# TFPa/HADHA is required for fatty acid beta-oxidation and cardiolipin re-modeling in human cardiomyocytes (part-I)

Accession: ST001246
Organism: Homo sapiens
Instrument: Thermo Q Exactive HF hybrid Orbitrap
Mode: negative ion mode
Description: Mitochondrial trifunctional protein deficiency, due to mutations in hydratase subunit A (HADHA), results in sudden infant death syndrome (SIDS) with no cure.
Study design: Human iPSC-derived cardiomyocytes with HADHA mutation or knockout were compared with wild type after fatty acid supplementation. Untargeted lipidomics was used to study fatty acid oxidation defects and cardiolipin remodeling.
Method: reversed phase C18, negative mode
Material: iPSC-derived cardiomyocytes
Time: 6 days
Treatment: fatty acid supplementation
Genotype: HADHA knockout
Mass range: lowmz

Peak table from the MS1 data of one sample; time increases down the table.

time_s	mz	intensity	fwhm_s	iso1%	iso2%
580	212.017	7.3e5	4	-	-
580	140.985	1.3e5	6	-	-
582	294.180	1.4e5	3	-	-
582	128.034	1.3e5	5	-	-
582	820.643	2.5e5	22	-	-
582	102.931	2.2e5	53	-	-
583	212.928	1.9e5	3	-	-
583	211.226	1.8e5	4	-	-
584	156.980	4.8e5	64	-	-
584	160.973	2.7e5	65	-	-
584	119.946	5.1e5	41	-	-
584	114.935	2.5e5	19	-	-
585	212.097	1.5e5	2	-	-
586	111.019	1.3e5	4	-	-
586	305.023	1.4e5	3	-	-
587	212.128	6.4e5	6	-	-
587	212.015	6.1e5	3	-	-
587	215.898	1.5e5	14	-	-
588	158.938	1.9e5	6	-	-
588	369.159	1.3e5	4	-	-
589	212.093	2.4e5	18	-	-
589	121.040	2.0e5	20	-	-
590	212.015	5.1e5	2	-	-
590	211.226	1.2e5	5	-	-
590	893.683	1.4e5	5	-	-
590	940.725	1.2e5	4	-	-
591	140.985	1.4e5	17	-	-
592	215.900	1.5e5	14	-	-
592	208.350	1.6e5	13	-	-
593	282.252	1.7e5	7	-	-
593	192.958	1.5e5	5	-	-
593	128.034	1.4e5	2	-	-
593	212.128	6.4e5	2	-	-
594	212.056	2.2e5	6	-	-
594	212.100	1.6e5	11	-	-
595	141.000	5.8e5	127	-	-
595	218.006	2.0e5	7	-	-
595	114.935	2.3e5	3	-	-
595	211.226	1.4e5	2	-	-
596	212.093	2.1e5	11	-	-
597	214.080	6.1e5	252	7	-
597	128.034	1.3e5	4	-	-
597	212.019	8.0e5	19	-	-
598	212.021	6.3e5	6	-	-
598	849.632	1.2e5	4	-	-
598	330.964	1.7e5	6	-	-
598	241.108	1.6e5	3	-	-
598	285.271	1.5e5	2	-	-
598	129.055	1.3e5	4	-	-
598	117.045	1.2e5	12	-	-
599	119.946	9.4e5	16	-	-
599	143.990	2.9e5	55	-	-
599	114.935	2.4e5	3	-	-
599	122.035	2.0e5	21	-	-
599	394.289	1.8e5	9	-	-
599	915.723	1.7e5	3	62	-
599	389.291	1.6e5	10	-	-
599	620.464	1.6e5	6	-	-
599	352.978	1.5e5	5	-	-
599	705.554	1.4e5	10	-	-
599	831.660	1.3e5	3	-	-
599	159.985	1.2e5	3	-	-
599	111.019	1.3e5	6	-	-
600	212.015	5.5e5	4	-	-
601	146.024	1.4e5	14	-	-
601	114.935	2.1e5	4	-	-
601	212.928	1.3e5	4	-	-
602	291.044	1.7e5	12	-	-
602	243.953	5.3e5	12	-	-
602	145.051	1.4e5	6	-	-
603	212.128	6.6e5	5	-	-
604	106.040	4.1e5	135	-	-
604	805.625	1.3e5	4	-	-
604	185.910	1.2e5	6	-	-
604	114.935	2.4e5	3	-	-
605	139.006	6.0e5	26	-	-
605	508.376	1.4e5	7	-	-
605	141.052	3.3e5	5	-	-
605	403.307	1.7e5	6	-	-
606	118.968	1.4e5	8	-	-
607	143.990	2.7e5	5	-	-
607	102.931	2.3e5	11	-	-
607	493.359	2.2e5	9	-	-
607	705.554	1.6e5	4	-	-
607	370.244	1.5e5	12	-	-
607	877.664	1.5e5	3	64	-
607	108.019	1.3e5	3	-	-
607	101.932	6.9e5	34	-	-
607	339.233	2.3e5	13	-	-
607	212.927	2.2e5	4	-	-
607	345.138	2.2e5	2	-	-
607	391.259	1.8e5	4	-	-
607	831.660	1.7e5	2	-	-
607	605.447	1.7e5	3	-	-
607	332.271	1.5e5	5	-	-
607	481.331	1.4e5	3	-	-
608	137.026	1.3e5	4	-	-
608	178.942	1.2e5	5	-	-
609	211.227	2.1e5	4	-	-
609	212.056	2.4e5	14	-	-
